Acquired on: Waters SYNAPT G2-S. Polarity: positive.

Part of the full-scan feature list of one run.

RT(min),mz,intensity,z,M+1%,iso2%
8.47,165.991,3.6e3,-,-,-
8.47,100.510,2.9e3,-,-,-
8.47,433.249,2.4e3,-,-,-
8.47,603.290,1.2e3,-,-,-
8.47,101.964,1.2e3,-,-,-
8.47,216.889,1.1e3,-,-,-
8.47,135.970,9.6e2,-,-,-
8.55,139.988,2.7e4,1,10,42
8.55,115.964,1.2e4,-,-,-
8.55,431.234,4.2e3,-,-,-
8.55,200.200,2.1e3,-,-,-
8.55,361.272,2.1e3,1,26,-
8.55,133.974,1.6e3,-,-,-
8.55,138.980,1.0e3,-,-,-
8.61,243.884,5.0e3,1,23,45
8.61,417.255,2.2e3,-,-,-
8.61,143.959,1.9e3,-,-,-
8.61,787.591,1.2e3,-,-,-
8.67,167.986,1.8e3,-,-,-
8.67,116.971,1.2e3,-,-,-
8.76,124.964,9.4e3,-,-,-
8.76,461.281,5.3e3,1,41,-
8.76,293.207,3.3e3,-,-,-
8.76,263.199,2.5e3,-,-,-
8.76,217.884,2.0e3,-,-,-
8.76,235.168,2.0e3,-,-,-
8.76,836.657,1.4e3,-,-,-
8.76,256.915,1.2e3,-,-,-
8.76,444.271,1.1e3,-,-,-
8.76,531.254,1.1e3,-,-,-
8.76,644.284,9.2e2,-,-,-
8.82,444.301,1.0e4,-,-,-
8.82,126.960,3.8e3,-,-,-
8.82,119.086,3.5e3,-,-,-
8.82,102.954,2.3e3,-,-,-
8.90,365.134,9.9e4,1,20,-
8.90,693.435,1.4e4,-,-,-
8.90,305.167,1.2e4,-,-,-
8.90,441.253,3.2e3,-,-,-
8.90,163.075,2.5e3,-,-,-
